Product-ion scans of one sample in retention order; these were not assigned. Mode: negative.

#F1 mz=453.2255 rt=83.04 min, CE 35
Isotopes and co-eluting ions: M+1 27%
mass       INTENSITY
---------------------
409.3761   1000
307.2986   578
145.0638   477
255.3181   404
289.2948   277
163.0806   159
333.1733   145
435.2820   57
407.4029   56
391.0373   56
287.2501   48
385.3584   47
305.2378   42
277.1734   35
363.3752   30
185.0581   26
389.1915   25
269.0782   23

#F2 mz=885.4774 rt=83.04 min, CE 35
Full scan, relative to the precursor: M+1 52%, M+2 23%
mass       INTENSITY
---------------------
453.3329   1000
307.3423   46
409.3350   27

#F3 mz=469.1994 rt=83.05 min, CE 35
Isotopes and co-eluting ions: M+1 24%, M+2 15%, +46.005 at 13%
mass       INTENSITY
---------------------
425.3323   1000
144.9595   256
323.3238   247
305.1000   160
163.0280   155
451.2678   140
349.2208   61
321.2403   60
450.3259   59
454.4236   54
325.1401   41
201.2124   29
267.2759   29
303.2911   25
381.3119   24
409.4224   23
426.4624   22
293.1004   20
411.1497   20

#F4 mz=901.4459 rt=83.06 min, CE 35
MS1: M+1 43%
mass       INTENSITY
---------------------
469.3194   1000
323.1725   42
321.1656   32
425.3222   24
755.2658   22
737.5755   22

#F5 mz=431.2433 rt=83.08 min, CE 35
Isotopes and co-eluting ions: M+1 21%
mass       INTENSITY
---------------------
144.9822   1000
285.2940   73
163.0250   40
413.3634   38

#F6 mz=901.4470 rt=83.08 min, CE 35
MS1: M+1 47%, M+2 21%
mass       INTENSITY
---------------------
469.2028   1000
755.4144   69
323.2320   34
321.1599   33

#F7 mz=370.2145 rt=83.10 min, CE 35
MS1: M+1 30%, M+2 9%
mass       INTENSITY
---------------------
352.2818   1000
351.2885   512
342.3205   357
228.2142   356
326.2186   236
202.2140   179
205.1561   153
313.1223   148
355.0733   119
307.1871   112
149.1308   107
256.9449   92
215.2186   69
206.1898   69
218.9890   67
285.0092   67
287.1104   61
213.1359   59
325.3202   54
220.1382   52
255.1732   51
177.1754   42

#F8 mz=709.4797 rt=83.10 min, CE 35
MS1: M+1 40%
mass       INTENSITY
---------------------
279.2510   1000
280.3436   350
447.2848   116
564.3357   99
472.2974   67
448.3299   64
515.9336   43

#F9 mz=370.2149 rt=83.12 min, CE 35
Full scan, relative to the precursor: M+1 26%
mass       INTENSITY
---------------------
352.3609   1000
342.3555   401
228.1024   332
351.4093   271
202.0616   241
355.1862   147
149.0296   119
220.0158   95
327.1664   84
229.1202   83
256.2374   79
255.0154   55
205.1997   53
285.1049   49
164.9996   44
141.1670   40
216.1378   33
353.4277   32
257.1924   29
286.7166   27
137.0912   26
193.0148   22

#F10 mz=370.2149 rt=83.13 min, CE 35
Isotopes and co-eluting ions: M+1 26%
mass       INTENSITY
---------------------
353.2685   1000
229.1367   110
327.1359   80
203.0691   55
228.1932   47
343.3571   45
221.2284   45
356.1229   35
256.9733   34
207.1157   28
335.1041   25
351.3085   22
141.1283   21
311.2758   21
287.1494   20

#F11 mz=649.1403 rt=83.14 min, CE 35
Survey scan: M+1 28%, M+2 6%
mass       INTENSITY
---------------------
606.3181   1000
605.6245   311
631.2755   233
590.0412   64
618.4086   62
632.7935   52
451.3806   47
603.4413   44
487.2881   40
613.9823   39
574.5532   29
481.0670   24
546.3973   24
315.2916   24
519.9149   22
334.2676   22
621.9666   22

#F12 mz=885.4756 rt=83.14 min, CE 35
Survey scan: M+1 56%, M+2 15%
mass       INTENSITY
---------------------
454.3337   1000
453.2867   982
740.4128   41
723.5085   37
762.1169   30
666.4625   25
741.4324   23
868.1755   21
722.5953   21

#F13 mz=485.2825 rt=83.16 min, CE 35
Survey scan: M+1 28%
mass       INTENSITY
---------------------
469.2690   1000
470.3494   657
280.1842   502
421.3827   450
429.2953   374
428.3360   314
422.3760   122
471.4319   100
430.3413   73
455.2492   72
427.3138   63
281.2429   61
413.2269   55
467.3728   47
386.1818   41
414.4034   28
372.2191   24

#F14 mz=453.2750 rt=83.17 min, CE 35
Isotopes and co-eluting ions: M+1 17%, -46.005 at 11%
mass       INTENSITY
---------------------
255.2225   1000
409.3917   193
144.9599   80
307.1956   74
289.2010   54

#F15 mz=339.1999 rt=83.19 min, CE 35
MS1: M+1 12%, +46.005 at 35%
mass       INTENSITY
---------------------
182.9739   1000
321.3007   88
170.0199   79
184.0255   62
275.2452   54
197.1284   48
297.0635   42
295.2677   39
225.0937   35
239.1081   29
197.9955   25
253.0165   24

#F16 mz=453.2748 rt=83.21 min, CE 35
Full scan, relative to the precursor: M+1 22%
mass       INTENSITY
---------------------
255.2632   1000
409.3063   93
145.0256   32
307.2603   32
197.1015   25

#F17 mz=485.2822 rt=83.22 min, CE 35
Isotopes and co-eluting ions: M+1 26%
mass       INTENSITY
---------------------
469.2918   1000
470.2959   639
280.1485   508
421.3939   489
429.2952   355
428.3489   269
422.5103   100
427.4294   93
471.4407   90
430.3048   74
413.3027   70
281.2607   57
467.2707   50
455.3275   50
386.2068   38
372.1100   29
414.4212   24

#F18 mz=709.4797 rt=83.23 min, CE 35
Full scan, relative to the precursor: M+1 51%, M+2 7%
mass       INTENSITY
---------------------
279.2410   1000
280.2671   293
447.2763   142
516.0122   50
448.1810   32

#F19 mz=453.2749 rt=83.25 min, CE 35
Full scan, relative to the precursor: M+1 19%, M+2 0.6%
mass       INTENSITY
---------------------
256.2355   1000
255.2726   583
197.0739   28
410.3230   27

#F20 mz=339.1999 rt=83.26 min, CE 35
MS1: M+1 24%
mass       INTENSITY
---------------------
183.0052   1000
297.2424   147
183.9889   76
295.2376   67
239.1456   53
170.0844   53
197.0717   51
320.7465   40
225.9949   37
279.3414   36
275.3137   31
253.1504   25
225.0084   24

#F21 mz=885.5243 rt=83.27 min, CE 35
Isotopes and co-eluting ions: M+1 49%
mass       INTENSITY
---------------------
453.2755   1000
677.0240   21
469.2873   20

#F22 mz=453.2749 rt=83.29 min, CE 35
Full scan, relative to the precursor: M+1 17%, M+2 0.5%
mass       INTENSITY
---------------------
256.2461   1000
255.3100   491
197.0460   21
410.4455   21

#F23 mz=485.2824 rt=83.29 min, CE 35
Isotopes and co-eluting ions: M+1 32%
mass       INTENSITY
---------------------
470.3212   1000
471.3482   605
422.4204   499
469.5367   440
429.3454   417
430.3770   343
280.1289   334
281.1918   302
428.3293   202
423.4113   93
472.3615   88
421.5053   81
414.2749   69
456.3825   68
468.3421   42
455.1053   31
387.2601   31
431.3227   27
427.3254   26
373.2941   26
457.2824   24
386.3383   21

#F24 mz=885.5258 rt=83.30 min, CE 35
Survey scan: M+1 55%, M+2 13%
mass       INTENSITY
---------------------
453.3325   1000
853.5995   30
309.2960   26
623.5755   25
816.3793   25
735.0467   24
867.8233   24
471.4064   24
275.1350   23

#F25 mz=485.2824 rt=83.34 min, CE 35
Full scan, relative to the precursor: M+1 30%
mass       INTENSITY
---------------------
470.3324   1000
471.3085   500
422.4518   474
469.5172   314
429.2953   313
430.2841   304
280.1513   246
281.2350   193
421.4275   149
428.2499   116
423.4434   78
414.1840   67
472.2688   41
431.2160   40
468.4922   39
413.2513   26
387.2337   25
427.3898   23
455.4975   22

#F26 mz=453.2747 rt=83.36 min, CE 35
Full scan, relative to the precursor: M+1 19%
mass       INTENSITY
---------------------
257.2428   1000
256.2428   760
255.2329   667
437.4858   55
411.3500   32
409.3223   28

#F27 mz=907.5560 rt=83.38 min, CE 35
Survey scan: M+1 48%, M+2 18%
mass       INTENSITY
---------------------
453.3026   1000
863.2786   68
829.5716   67
823.5778   61
709.3508   54
255.2390   53
809.5036   46
357.1808   35
393.2161   34
544.0651   32
645.0743   30
801.5007   28
680.6396   25
889.4686   22

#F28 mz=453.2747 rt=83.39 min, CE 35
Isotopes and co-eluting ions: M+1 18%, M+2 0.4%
mass       INTENSITY
---------------------
256.3074   1000
255.2366   527
257.2630   488
437.3855   36

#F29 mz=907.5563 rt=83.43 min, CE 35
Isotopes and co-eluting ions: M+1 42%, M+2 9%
mass       INTENSITY
---------------------
453.4326   1000
845.3498   98
517.4388   81
849.4708   78
889.7322   77
853.7191   72
513.0930   62
430.9397   45
657.8484   41
292.7461   38
847.1943   37
325.1458   30
431.8043   29

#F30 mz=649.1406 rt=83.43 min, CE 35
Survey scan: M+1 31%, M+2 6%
mass       INTENSITY
---------------------
605.1914   1000
589.2164   32
631.2884   28
547.4004   28
613.3839   27
311.2150   26
603.3160   25
540.6925   21
569.3527   21

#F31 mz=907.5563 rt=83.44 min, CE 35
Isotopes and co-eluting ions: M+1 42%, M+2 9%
mass       INTENSITY
---------------------
454.4268   1000
453.4124   869
697.6076   267
722.2425   211
847.7498   189
778.5854   123
480.3735   123
872.5337   92
537.3157   61
365.3682   60

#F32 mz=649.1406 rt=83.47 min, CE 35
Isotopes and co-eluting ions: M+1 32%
mass       INTENSITY
---------------------
605.2175   1000
587.5629   37
631.4619   24
603.4213   21

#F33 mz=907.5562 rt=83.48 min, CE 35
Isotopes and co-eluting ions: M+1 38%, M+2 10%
mass       INTENSITY
---------------------
867.5750   1000
627.2195   646
454.1864   625
623.0849   466
862.5358   434
764.9113   394
453.4213   392
524.6107   364
431.3307   357
853.1046   321
317.2244   301
483.4516   250
872.3804   236
472.2272   227
255.9834   166

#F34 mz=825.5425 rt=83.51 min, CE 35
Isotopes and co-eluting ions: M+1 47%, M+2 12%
mass       INTENSITY
---------------------
765.3847   1000

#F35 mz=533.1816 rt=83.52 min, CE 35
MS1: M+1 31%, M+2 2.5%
mass       INTENSITY
---------------------
193.0623   1000
339.1379   243
178.0347   137
515.0425   81
489.4610   74
486.7972   58
473.3367   53
517.3195   46
491.4014   41
496.6785   36
487.4399   25
431.5240   24
503.7240   22

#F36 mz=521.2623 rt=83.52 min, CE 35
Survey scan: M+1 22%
mass       INTENSITY
---------------------
453.3358   1000
502.4665   38
503.4080   25
475.1990   21

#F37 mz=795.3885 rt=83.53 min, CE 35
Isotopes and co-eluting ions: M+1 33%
mass       INTENSITY
---------------------
453.3433   1000
731.0460   879
255.3199   179
545.3986   39
775.0428   38
777.2088   37
764.3557   36
711.2386   33
776.0070   29
519.3692   27
538.7042   25
269.0787   23
767.2178   21
749.3545   20

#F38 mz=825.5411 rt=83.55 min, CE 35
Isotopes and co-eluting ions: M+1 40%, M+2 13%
mass       INTENSITY
---------------------
765.3509   1000

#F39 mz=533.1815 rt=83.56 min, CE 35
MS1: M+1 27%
mass       INTENSITY
---------------------
193.0320   1000
339.2908   210
489.4226   88
491.3289   78
178.0444   48
515.5119   25
247.0584   24
495.9758   24
517.4245   24
449.3758   22

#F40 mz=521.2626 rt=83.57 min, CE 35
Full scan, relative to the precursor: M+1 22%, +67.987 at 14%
mass       INTENSITY
---------------------
453.3067   1000
503.3461   34
475.2462   27

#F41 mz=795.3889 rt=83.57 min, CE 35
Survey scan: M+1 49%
mass       INTENSITY
---------------------
730.9866   1000
453.4274   629
255.2780   114
452.8184   113
749.2647   92
538.6366   51
777.5453   37
707.1362   32
773.0704   30
537.4880   21
759.5563   20
455.0287   20

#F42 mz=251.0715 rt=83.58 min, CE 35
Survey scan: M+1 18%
mass       INTENSITY
---------------------
207.0563   1000
223.1705   796
208.2424   535
179.2090   219
209.2113   199
233.2401   192
221.9428   192
193.2052   150
235.1367   136
149.1166   123
210.8942   106
189.2160   102
221.1474   82
165.1103   78
202.8797   71
153.1280   61
93.0658    57
168.9030   54
111.0600   51

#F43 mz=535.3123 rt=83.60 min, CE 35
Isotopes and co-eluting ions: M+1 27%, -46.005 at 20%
mass       INTENSITY
---------------------
489.0671   1000
253.1982   390
517.5014   136
300.1619   47
491.2083   46
194.0338   36
193.0890   33
489.6909   22

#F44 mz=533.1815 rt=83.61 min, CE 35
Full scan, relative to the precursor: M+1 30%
mass       INTENSITY
---------------------
193.0994   1000
194.1171   744
489.3309   481
340.1682   458
517.3192   373
515.6765   212
285.0754   158
488.0861   102
516.3973   101
381.2522   96
490.3353   76
472.5162   76
462.5482   73
419.1305   69
464.1186   63
521.0762   49
279.1934   45
179.0983   42
487.1473   39
259.8154   33
505.2084   30
498.4421   25

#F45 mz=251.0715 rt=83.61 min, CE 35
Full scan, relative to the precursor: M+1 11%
mass       INTENSITY
---------------------
207.1269   1000
233.0679   420
209.2678   214
206.1599   188
208.2410   105
181.2312   104
195.2028   100
194.0791   93
159.1858   92
234.9685   77
231.0367   69
235.8510   65
136.9648   65
202.9757   62
223.9835   53
105.1033   50
96.8933    50
230.1884   42
221.0242   34

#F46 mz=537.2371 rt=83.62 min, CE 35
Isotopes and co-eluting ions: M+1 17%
mass       INTENSITY
---------------------
453.3293   1000
375.0393   97
491.2991   84
490.1071   76
479.4855   36
475.5372   33
519.3409   31
401.3069   26
521.5012   20

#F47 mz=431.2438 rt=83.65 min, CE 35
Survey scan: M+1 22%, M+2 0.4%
mass       INTENSITY
---------------------
144.9644   1000
285.1491   76
162.9892   67
413.4203   24

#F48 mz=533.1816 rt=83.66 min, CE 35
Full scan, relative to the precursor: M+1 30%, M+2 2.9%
mass       INTENSITY
---------------------
193.0658   1000
194.1510   743
516.3358   185
517.5518   181
506.4349   123
339.1436   119
340.2632   117
459.2690   103
497.1508   103
300.8884   95
413.0945   95
178.0868   93
498.2929   85
436.4681   84
271.0323   77
433.5180   74
398.3112   69
478.4422   68
469.3441   66
486.4666   65
385.4110   63
442.5256   63

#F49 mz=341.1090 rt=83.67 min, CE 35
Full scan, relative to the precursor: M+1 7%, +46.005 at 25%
mass       INTENSITY
---------------------
323.2973   1000
179.0823   796
183.0329   416
297.2762   374
183.9861   334
279.2371   300
325.0283   272
143.0113   239
298.3302   223
118.8915   191
185.0481   182
160.9633   155
113.0889   149
276.2938   147
281.9962   92
305.3046   90
280.8396   87
100.9733   75
213.2563   56
299.2264   49
177.1035   49
199.0681   46

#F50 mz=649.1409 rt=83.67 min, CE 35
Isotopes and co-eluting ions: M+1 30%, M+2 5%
mass       INTENSITY
---------------------
606.1983   1000
604.1834   120
632.7472   89
570.8023   75
617.7158   70
441.1777   70
631.5807   66
270.0886   65
471.9107   62
491.3060   62
519.2880   57
562.6213   55
505.2047   55
592.2206   51
398.1638   50
572.1234   50
587.8189   47
616.2499   45
476.4296   42
315.0895   41
442.0656   37
327.3552   34

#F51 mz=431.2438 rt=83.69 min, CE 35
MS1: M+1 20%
mass       INTENSITY
---------------------
144.9897   1000
285.3097   66
163.0009   39
413.4187   26

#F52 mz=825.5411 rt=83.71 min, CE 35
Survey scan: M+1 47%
mass       INTENSITY
---------------------
767.4630   1000
766.5091   232
763.0058   228
485.3260   81
743.1430   60
765.4041   52
651.4905   43
782.8419   33
783.6687   31
379.3490   25
786.8093   24
795.5884   24

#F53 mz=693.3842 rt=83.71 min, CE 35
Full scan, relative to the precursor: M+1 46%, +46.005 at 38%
mass       INTENSITY
---------------------
461.2178   1000
675.4084   468
443.1306   449
225.1085   370
253.1591   146
249.2125   145
559.2192   140
590.9332   107
634.9695   84
652.6964   80
207.1667   70
423.0287   60
522.5236   58
467.4255   56
647.3921   52
674.7894   41
461.9003   40
649.4710   36
432.3164   33
275.1488   32
465.4332   30
235.0311   28

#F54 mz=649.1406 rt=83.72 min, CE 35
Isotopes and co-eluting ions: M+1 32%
mass       INTENSITY
---------------------
606.3465   1000
588.3002   178
603.9627   121
631.3240   118
576.1951   104
620.4879   99
632.0368   97
215.2180   74
607.5389   68
303.0978   61
591.8469   60
520.5872   56
317.0602   56
285.0795   55
365.2303   53
454.4982   48
551.5381   48
555.4563   45
622.1310   42
427.1218   40
521.5246   39
567.0518   38

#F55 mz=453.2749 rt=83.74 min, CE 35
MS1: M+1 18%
mass       INTENSITY
---------------------
255.2679   1000
197.0964   22

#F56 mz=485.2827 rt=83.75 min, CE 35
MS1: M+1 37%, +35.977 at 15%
mass       INTENSITY
---------------------
469.3209   1000
470.3056   665
421.3419   522
280.1614   451
429.3474   403
428.2325   271
422.3893   124
471.3446   94
430.3125   85
413.2410   72
455.2800   67
427.2784   66
281.0989   62
467.4335   38
414.3239   33
386.2916   28

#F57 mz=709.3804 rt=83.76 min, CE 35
mass       INTENSITY
---------------------
279.2861   1000
477.3990   132
691.3657   110
447.2806   96
459.1658   38
665.0978   26

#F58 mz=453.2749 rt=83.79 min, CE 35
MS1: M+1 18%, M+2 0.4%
mass       INTENSITY
---------------------
255.2345   1000

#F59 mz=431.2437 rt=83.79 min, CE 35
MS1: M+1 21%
mass       INTENSITY
---------------------
144.9326   1000
146.0442   91
285.1945   65
162.9605   41

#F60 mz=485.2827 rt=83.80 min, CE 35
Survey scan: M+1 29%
mass       INTENSITY
---------------------
469.3081   1000
470.4089   585
421.3947   467
280.2346   442
429.2568   349
428.2322   230
422.4261   105
471.3632   97
281.2800   77
430.4061   76
413.3694   74
455.2702   64
467.4510   57
427.2675   48
386.3295   43
414.2997   23

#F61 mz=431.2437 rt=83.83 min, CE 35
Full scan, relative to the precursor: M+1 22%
mass       INTENSITY
---------------------
144.9756   1000
145.9980   82
285.2468   64
163.1250   35
413.3108   21

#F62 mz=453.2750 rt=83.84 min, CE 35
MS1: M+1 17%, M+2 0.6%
mass       INTENSITY
---------------------
256.2585   1000
196.9860   40

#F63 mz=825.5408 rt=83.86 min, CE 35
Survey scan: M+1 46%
mass       INTENSITY
---------------------
767.5448   1000
766.6602   238
762.9045   141
743.0475   107
795.3546   71
597.8808   61
791.4002   54
782.4223   43
783.0238   39
461.3645   38
784.4780   38
788.2286   33
695.3340   26
576.7084   23

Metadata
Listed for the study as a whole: Petroselinum crispum, blank sample
Mass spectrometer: LTQ-FT (Thermo Fisher Scientific)
Sample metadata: cultivar: Paramount; treatment: greenhouse grown, 15N labeled; organism: Petroselinum crispum; tissue: shoot
Project: LC-MS analysis of parsley
